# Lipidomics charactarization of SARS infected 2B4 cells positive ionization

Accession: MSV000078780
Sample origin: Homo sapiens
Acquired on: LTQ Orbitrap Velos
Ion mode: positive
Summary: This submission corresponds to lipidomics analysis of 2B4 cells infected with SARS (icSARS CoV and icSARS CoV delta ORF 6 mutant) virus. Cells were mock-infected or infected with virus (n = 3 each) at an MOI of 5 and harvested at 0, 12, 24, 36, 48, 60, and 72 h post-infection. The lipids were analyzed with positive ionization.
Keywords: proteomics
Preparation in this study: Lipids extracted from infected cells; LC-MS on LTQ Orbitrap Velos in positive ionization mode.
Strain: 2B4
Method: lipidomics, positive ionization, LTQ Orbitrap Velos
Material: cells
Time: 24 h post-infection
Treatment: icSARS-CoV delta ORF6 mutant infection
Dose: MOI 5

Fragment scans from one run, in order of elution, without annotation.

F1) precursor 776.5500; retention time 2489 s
184.0269 = 3
292.2745 = 1
293.2770 = 2
385.2788 = 18
386.2973 = 35
387.2961 = 25
390.2869 = 70
391.2771 = 100
392.2700 = 51
392.8957 = 2
416.3314 = 1
509.3284 = 1
510.3689 = 1
577.5795 = 2
591.6166 = 6
607.5571 = 2
634.6006 = 1
635.5953 = 11
757.7416 = 2
758.6132 = 28
759.5995 = 1

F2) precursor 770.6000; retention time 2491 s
184.0226 = 46
185.0120 = 11
185.9993 = 3
386.2553 = 5
487.2445 = 2
505.2584 = 4
629.5617 = 24
647.5802 = 10
710.5330 = 2
711.5470 = 2
727.5150 = 100
728.2524 = 4

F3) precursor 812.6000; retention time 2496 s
184.0338 = 100
185.0394 = 20
186.0292 = 5
208.0430 = 2
605.6318 = 2
627.6054 = 38
628.6898 = 1
671.6005 = 3
714.6558 = 1
725.6492 = 2
753.5442 = 8
769.5647 = 8
794.7108 = 1

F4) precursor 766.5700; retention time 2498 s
184.0575 = 100
480.3975 = 2
526.3633 = 10
625.5762 = 86
626.2271 = 3
707.5922 = 2

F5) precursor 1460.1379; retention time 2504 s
692.6174 = 41
693.6903 = 5
706.6882 = 5
716.6539 = 8
717.9666 = 9
718.6412 = 100
732.6605 = 10
742.6162 = 81
743.6774 = 6
744.6940 = 15
756.6923 = 12
767.7563 = 4
768.6529 = 51
769.7173 = 2
770.7689 = 2
782.6979 = 9
866.6761 = 2
875.6661 = 2
901.6763 = 5
925.7277 = 8
951.8872 = 4
1401.2198 = 10

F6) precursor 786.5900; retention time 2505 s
184.0471 = 100
185.0189 = 21
186.0117 = 6
402.3253 = 1
601.5381 = 1
645.5305 = 2
727.5925 = 2
743.5162 = 11
768.6906 = 1
786.5812 = 1

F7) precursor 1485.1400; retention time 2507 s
692.6584 = 26
693.5857 = 17
716.6571 = 36
717.7067 = 43
718.6901 = 92
719.6425 = 70
730.6445 = 9
733.6853 = 10
742.7510 = 55
743.6377 = 54
766.6122 = 66
767.6578 = 65
768.7397 = 76
769.7508 = 100
780.7349 = 10
781.7627 = 10
782.6734 = 12
783.7365 = 13
792.7880 = 10
793.6947 = 29
950.7498 = 12
1426.2531 = 25

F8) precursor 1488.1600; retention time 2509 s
716.6399 = 9
718.7697 = 42
719.6512 = 86
720.6389 = 53
732.7117 = 9
733.7444 = 8
734.7000 = 15
742.6708 = 27
744.6747 = 16
745.6641 = 10
746.6246 = 29
768.6237 = 69
769.7092 = 100
770.6361 = 59
772.7338 = 16
782.6902 = 11
783.6775 = 15
784.7517 = 9
795.7500 = 12
796.7604 = 5
902.4852 = 6
1429.1996 = 13

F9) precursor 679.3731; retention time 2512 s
184.0123 = 4
305.2777 = 18
321.9956 = 36
323.3117 = 100
555.5339 = 1
567.3660 = 2
623.4088 = 14
660.5647 = 2
662.3068 = 74

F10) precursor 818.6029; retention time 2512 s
184.0687 = 100
506.4438 = 3
552.4143 = 11
633.6439 = 7
635.7132 = 1
677.6425 = 3
757.6675 = 1
758.6052 = 15
759.6080 = 6

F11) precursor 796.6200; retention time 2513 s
184.0171 = 100
184.9999 = 19
186.0059 = 3
509.4111 = 1
655.5604 = 4
673.5731 = 1
736.5428 = 2
737.5256 = 2
753.5250 = 14

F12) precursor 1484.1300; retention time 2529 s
690.5968 = 7
692.6545 = 6
716.6188 = 58
717.6083 = 3
718.6376 = 71
730.7559 = 6
732.6357 = 5
742.6465 = 57
756.6638 = 10
766.6808 = 50
767.6346 = 4
768.6282 = 100
780.6942 = 11
782.6147 = 10
792.6720 = 11
794.6686 = 14
808.7505 = 4
899.6095 = 5
925.8313 = 3
949.7292 = 6
951.7977 = 6
1425.2089 = 14

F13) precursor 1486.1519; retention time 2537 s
692.6612 = 5
693.6185 = 3
718.5922 = 84
719.6187 = 75
732.6770 = 11
733.6251 = 9
742.7276 = 4
743.7152 = 5
744.6213 = 6
745.7163 = 9
768.6376 = 91
769.6370 = 100
770.7842 = 5
782.6562 = 13
783.7703 = 12
794.5894 = 9
795.7262 = 8
901.7467 = 6
902.7776 = 7
951.7533 = 12
952.8011 = 7
1428.2933 = 8

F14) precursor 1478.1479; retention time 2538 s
717.7791 = 5
718.6296 = 100
719.5781 = 5
720.6781 = 2
732.6333 = 14
734.6513 = 9
735.6999 = 3
742.6357 = 2
743.7383 = 4
744.6163 = 13
746.7057 = 2
748.7056 = 2
758.6552 = 4
759.6319 = 3
760.6387 = 73
761.7036 = 3
762.7694 = 1
774.6517 = 17
901.6904 = 4
917.9377 = 1
943.7504 = 12
1419.1674 = 6

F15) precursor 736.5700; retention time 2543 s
184.0367 = 100
185.0063 = 31
186.0250 = 12
359.2382 = 8
378.2805 = 26
718.5554 = 5

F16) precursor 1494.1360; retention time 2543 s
732.8162 = 2
733.6383 = 3
734.6398 = 91
748.6296 = 12
760.6234 = 100
761.7551 = 3
762.6410 = 1
774.6745 = 14
819.8130 = 2
858.6913 = 1
917.6671 = 5
943.6892 = 5
1435.1986 = 6

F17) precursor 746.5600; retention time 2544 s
184.0382 = 100
185.0258 = 12
186.0303 = 4
386.2007 = 3
481.2425 = 1
605.5320 = 7
623.5475 = 3
703.5243 = 37

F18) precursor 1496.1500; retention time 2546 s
734.6292 = 52
735.6388 = 88
736.6268 = 47
737.2648 = 2
748.6289 = 6
749.6726 = 12
750.6538 = 7
760.6627 = 54
761.6511 = 100
762.6498 = 53
774.6620 = 8
775.6880 = 12
776.6655 = 8
820.8102 = 2
846.7095 = 1
917.6873 = 3
918.7946 = 4
919.7026 = 4
943.7859 = 2
944.7439 = 6
945.8049 = 4
1437.1880 = 8

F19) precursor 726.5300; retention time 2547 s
266.2607 = 2
267.2811 = 2
270.2347 = 1
361.2801 = 18
362.2878 = 33
363.2856 = 23
364.2772 = 73
365.2719 = 100
366.2738 = 55
585.5786 = 3
667.5206 = 1
708.5889 = 33
709.5510 = 1

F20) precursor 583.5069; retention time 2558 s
131.0994 = 3
135.1016 = 3
171.0248 = 3
185.1100 = 3
201.0760 = 5
203.0994 = 8
261.1955 = 5
267.1490 = 5
269.1811 = 18
271.2320 = 5
277.2131 = 6
279.2164 = 100
285.1684 = 15
287.2469 = 5
297.2155 = 3
305.2496 = 4
425.4193 = 5
491.4875 = 16
509.5225 = 8
527.3798 = 16
547.6115 = 6
565.5131 = 27

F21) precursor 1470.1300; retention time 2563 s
734.5928 = 57
735.6208 = 100
736.6089 = 62
748.6065 = 9
749.6962 = 14
750.6219 = 9
820.2920 = 2
821.6770 = 1
917.7651 = 1
918.6385 = 4
919.7111 = 5
1411.1843 = 7

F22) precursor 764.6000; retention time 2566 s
124.9999 = 2
184.0732 = 100
185.0769 = 41
186.0776 = 44
187.0808 = 10
188.0815 = 2

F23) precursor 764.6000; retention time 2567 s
184.0191 = 100
185.0194 = 48
186.0330 = 47
187.0195 = 11
188.0233 = 1
404.3292 = 2
498.3931 = 1
499.3038 = 1
609.5878 = 2
623.5647 = 5
705.6240 = 8
721.4651 = 4

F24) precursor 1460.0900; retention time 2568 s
315.1882 = 7
690.6630 = 33
692.6501 = 31
700.4153 = 7
716.7611 = 39
717.7535 = 16
718.7960 = 12
742.7128 = 69
743.7346 = 4
744.6874 = 100
754.9598 = 8
758.6917 = 21
767.6730 = 15
768.7717 = 22
771.0182 = 15
829.9020 = 5
885.7524 = 7
1099.9216 = 13
1401.2457 = 20

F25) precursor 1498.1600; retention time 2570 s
184.0731 = 100
185.0768 = 21
186.0777 = 12
220.7426 = 1
242.0306 = 1
411.9787 = 1
436.3538 = 1
626.3885 = 1
632.4603 = 1
641.4940 = 1
1018.7199 = 1
1028.7288 = 1
1395.3638 = 1

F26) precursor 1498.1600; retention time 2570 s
734.6372 = 17
735.6228 = 69
736.6322 = 91
737.6940 = 67
738.7104 = 20
748.6415 = 5
749.6432 = 11
750.6498 = 14
751.6806 = 9
760.6664 = 27
761.6603 = 85
762.6710 = 100
763.7188 = 80
764.6511 = 31
775.6150 = 11
776.6246 = 17
777.6628 = 9
918.9465 = 4
920.8168 = 6
945.7025 = 5
946.8300 = 5
1439.2612 = 16

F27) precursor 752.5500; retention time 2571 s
266.2604 = 2
267.2863 = 1
292.3381 = 1
361.2854 = 16
362.2825 = 27
363.2821 = 17
364.2832 = 38
365.2839 = 58
366.3042 = 27
387.3139 = 13
388.3094 = 27
389.3216 = 20
390.2946 = 64
391.2939 = 100
392.3027 = 62
512.3375 = 1
583.5993 = 2
609.6441 = 1
610.6388 = 2
611.5892 = 22
693.5493 = 2
734.6270 = 46

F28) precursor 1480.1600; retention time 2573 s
718.6006 = 69
719.6450 = 100
720.6130 = 80
733.6726 = 9
734.6367 = 38
735.6014 = 20
736.7254 = 16
744.6888 = 33
745.6543 = 49
746.6941 = 52
748.5751 = 7
759.7177 = 7
760.6517 = 67
761.6600 = 69
762.6733 = 46
774.7062 = 7
775.6619 = 12
776.6910 = 8
943.6449 = 7
944.7802 = 12
945.7585 = 9
1421.2758 = 17

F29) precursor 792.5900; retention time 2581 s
184.0359 = 100
480.4339 = 1
524.3645 = 4
526.3531 = 2
552.3694 = 4
607.6871 = 5
651.5864 = 36
652.2713 = 1
732.5710 = 4
733.5649 = 10

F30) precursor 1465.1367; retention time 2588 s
704.6264 = 76
705.6483 = 79
718.7551 = 8
719.6456 = 9
730.7654 = 5
731.7253 = 17
734.7023 = 17
735.6874 = 8
748.5828 = 1
760.6208 = 100
761.6561 = 79
762.7002 = 4
774.7598 = 16
775.6635 = 8
884.7633 = 1
887.7157 = 4
888.8840 = 4
917.6383 = 12
943.8379 = 29
944.8093 = 14
945.8353 = 3
1406.1931 = 4

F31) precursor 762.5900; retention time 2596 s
184.0664 = 100
185.0535 = 27
186.0499 = 11
497.3419 = 1
498.4385 = 1

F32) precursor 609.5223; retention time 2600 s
157.0746 = 4
171.0985 = 4
199.1073 = 4
201.0884 = 4
203.1072 = 5
213.0441 = 4
261.3009 = 4
267.1205 = 4
269.2318 = 7
277.1859 = 6
279.2380 = 100
281.2526 = 3
285.2376 = 6
287.2380 = 6
305.2549 = 24
311.2643 = 7
355.0811 = 21
517.5037 = 6
535.6250 = 5
553.4537 = 10
591.5510 = 31
592.5057 = 3

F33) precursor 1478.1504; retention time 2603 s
692.6827 = 5
716.7031 = 2
717.7112 = 5
718.6248 = 100
719.7063 = 3
732.7340 = 9
734.5904 = 13
735.5366 = 2
744.0220 = 1
744.7200 = 20
748.7117 = 3
760.6192 = 63
761.7931 = 4
762.7250 = 4
774.6760 = 13
777.5809 = 1
786.7430 = 3
800.6589 = 1
901.8398 = 3
943.6282 = 9
944.3572 = 1
1419.1895 = 7

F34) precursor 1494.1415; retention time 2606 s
733.6714 = 2
734.6227 = 87
735.8159 = 1
748.6198 = 12
760.6261 = 100
761.6005 = 3
774.6228 = 16
845.8353 = 1
917.7709 = 5
943.6901 = 7
1435.2280 = 8

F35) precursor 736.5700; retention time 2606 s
184.0464 = 100
185.0520 = 29
186.0507 = 12
498.3936 = 1

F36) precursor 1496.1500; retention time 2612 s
734.6564 = 52
735.6438 = 84
736.6226 = 42
748.7164 = 5
749.6809 = 9
750.7406 = 8
760.6575 = 52
761.6616 = 100
762.6675 = 53
763.6077 = 2
774.6473 = 4
775.6782 = 14
776.7870 = 5
860.7848 = 1
917.8130 = 2
918.8400 = 4
919.7972 = 3
943.7194 = 2
944.7578 = 3
945.8569 = 4
1437.2312 = 7

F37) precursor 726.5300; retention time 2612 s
266.2626 = 1
267.2776 = 1
337.2796 = 9
361.2875 = 10
362.2845 = 18
363.2950 = 13
364.2702 = 42
365.2714 = 59
366.2841 = 31
388.2897 = 1
390.2896 = 39
546.5587 = 2
585.5537 = 100
586.3052 = 5
667.5698 = 2
708.5995 = 25

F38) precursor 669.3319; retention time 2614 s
277.2537 = 10
283.2718 = 2
295.2571 = 98
295.9837 = 1
311.3295 = 2
339.9873 = 32
544.5162 = 1
545.5825 = 2
613.5103 = 4
650.7911 = 3
652.2713 = 100

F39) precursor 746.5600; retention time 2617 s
184.0413 = 100
185.0220 = 9
186.0009 = 3
386.2397 = 3
463.3064 = 2
481.2351 = 2
577.5383 = 4
605.5494 = 12
623.5223 = 4
703.5186 = 58
704.4596 = 1

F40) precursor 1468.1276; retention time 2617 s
706.6431 = 4
707.6682 = 8
708.6094 = 5
721.7603 = 1
722.5916 = 1
732.9989 = 2
734.5938 = 100
735.8170 = 2
736.6931 = 2
748.6663 = 15
760.6786 = 4
761.6318 = 10
762.6632 = 6
858.6736 = 1
917.7993 = 5
1409.1091 = 4

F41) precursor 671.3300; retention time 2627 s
167.1948 = 1
277.2621 = 5
278.2693 = 3
295.2656 = 62
296.3008 = 25
297.3324 = 33
312.3145 = 1
339.9790 = 9
341.0295 = 10
342.0208 = 16
638.0616 = 2
653.1502 = 7
654.2682 = 100

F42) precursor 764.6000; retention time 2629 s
184.0378 = 100
185.0203 = 48
186.0351 = 47
187.0197 = 11
188.0890 = 1
378.2383 = 3
380.2850 = 1
386.3292 = 1
404.2657 = 2
498.4285 = 1
499.3521 = 1
524.4643 = 1
609.6526 = 6
623.5546 = 28
705.5344 = 7
721.5118 = 6
746.5369 = 3

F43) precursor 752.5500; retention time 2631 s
361.2870 = 2
362.3010 = 3
363.2877 = 2
364.2921 = 11
365.2899 = 15
366.2868 = 7
387.3188 = 3
388.3178 = 7
389.3235 = 5
390.3122 = 6
391.3102 = 10
392.2869 = 6
611.5864 = 100
612.2819 = 4
734.6218 = 8

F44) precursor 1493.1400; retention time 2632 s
706.5995 = 12
707.7125 = 12
732.5929 = 100
733.6517 = 82
734.6882 = 6
746.6697 = 11
747.7084 = 14
758.7203 = 7
759.6766 = 6
760.7202 = 73
761.6807 = 81
762.6943 = 7
774.6816 = 19
775.6274 = 12
786.7074 = 16
787.7980 = 16
915.7238 = 5
916.8036 = 10
943.8862 = 4
944.9116 = 8
945.7128 = 4
1434.2269 = 13

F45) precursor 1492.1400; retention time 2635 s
705.8506 = 2
706.6090 = 19
720.7233 = 2
730.6592 = 2
731.6666 = 5
732.6324 = 100
733.6302 = 2
734.6115 = 8
746.7093 = 12
758.7291 = 7
760.6288 = 83
761.5911 = 8
762.7091 = 3
774.6353 = 14
786.6829 = 20
787.6677 = 2
800.8068 = 3
915.7623 = 3
943.7686 = 11
944.7894 = 3
969.8538 = 3
1433.2473 = 8

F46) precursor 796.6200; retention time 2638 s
184.0066 = 100
184.9886 = 11
185.9919 = 2
508.4066 = 1
613.6321 = 1
653.6600 = 2
654.6149 = 4
655.6007 = 22
737.5402 = 4
753.5800 = 2
779.5751 = 1

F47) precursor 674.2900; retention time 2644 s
298.2736 = 2
309.3856 = 1
311.2571 = 25
336.3072 = 3
339.3581 = 2
362.3387 = 2
364.2658 = 100
365.1522 = 1
390.3737 = 2
618.4897 = 1
655.9745 = 3
656.6451 = 16
657.4202 = 6

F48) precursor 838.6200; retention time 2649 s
184.0350 = 100
184.9989 = 21
186.0047 = 4
525.5225 = 1
553.4172 = 1
653.6131 = 13

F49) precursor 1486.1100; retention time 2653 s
308.2496 = 15
706.6774 = 37
716.6008 = 22
718.6854 = 100
730.6761 = 19
736.6217 = 13
740.5874 = 13
742.7152 = 35
746.6146 = 15
764.7633 = 19
768.7999 = 70
770.7589 = 40
782.5797 = 48
794.7421 = 61
810.7334 = 15
835.7000 = 15
883.7139 = 14
884.9370 = 12
902.2185 = 13
951.8624 = 14
953.6135 = 13
1303.4666 = 13

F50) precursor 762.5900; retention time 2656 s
184.0530 = 100
185.0301 = 28
186.0420 = 11
378.2787 = 14
385.2890 = 5
744.6125 = 2

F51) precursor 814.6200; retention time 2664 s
120.9660 = 3
124.9998 = 2
164.0080 = 5
184.0731 = 100
185.0768 = 23
186.0775 = 9
651.5342 = 4
673.5154 = 13

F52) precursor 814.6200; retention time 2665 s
184.0221 = 100
184.9972 = 26
186.0092 = 9
186.9831 = 1
629.5952 = 3
673.5822 = 55
691.5886 = 5
755.5395 = 6
771.5550 = 61
772.5020 = 2

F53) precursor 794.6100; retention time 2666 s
184.0458 = 56
651.6146 = 5
652.6334 = 14
653.5878 = 100
654.2442 = 3

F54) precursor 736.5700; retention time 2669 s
184.0187 = 100
185.0060 = 29
186.0291 = 13
359.2814 = 1
376.3340 = 1
378.3686 = 3
718.5075 = 2

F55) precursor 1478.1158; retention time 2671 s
482.3851 = 2
692.6477 = 8
716.6653 = 2
718.6139 = 100
719.6379 = 3
732.7412 = 19
733.5464 = 2
734.6377 = 10
744.6886 = 11
745.6419 = 2
746.8370 = 3
748.5943 = 4
760.7080 = 81
761.7339 = 11
762.6808 = 3
774.7773 = 14
786.7328 = 7
800.7109 = 3
884.5931 = 2
901.7875 = 3
943.7382 = 13
1419.3201 = 5

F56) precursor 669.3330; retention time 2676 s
137.1211 = 1
181.1728 = 1
277.2970 = 10
295.2770 = 100
296.1455 = 1
339.9962 = 31
652.2811 = 98

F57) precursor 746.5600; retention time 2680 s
184.0649 = 47
185.0371 = 3
577.5805 = 3
603.6163 = 9
604.6374 = 14
605.5970 = 100
606.3928 = 4
623.5741 = 1
703.5324 = 13

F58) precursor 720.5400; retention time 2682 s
184.0316 = 13
184.9767 = 2
577.5908 = 10
578.6227 = 14
579.5687 = 100
580.3340 = 4

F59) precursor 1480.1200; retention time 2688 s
694.6781 = 4
706.6703 = 14
718.5718 = 41
719.6509 = 66
720.6591 = 100
732.6740 = 34
733.7457 = 7
734.7397 = 19
735.7659 = 7
745.7003 = 7
746.7039 = 28
748.7413 = 34
760.7091 = 67
761.7673 = 39
762.7112 = 43
774.6469 = 29
775.7014 = 10
786.8326 = 4
787.7052 = 11
788.7003 = 4
944.5659 = 5
1421.2371 = 14

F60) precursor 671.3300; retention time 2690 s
179.1944 = 1
277.3492 = 9
279.3211 = 4
295.3087 = 58
296.3054 = 21
297.2897 = 33
313.3733 = 2
339.9857 = 10
340.9861 = 14
342.0437 = 17
342.9511 = 1
387.3797 = 1
573.7142 = 1
615.5598 = 2
654.2589 = 100
654.9526 = 3
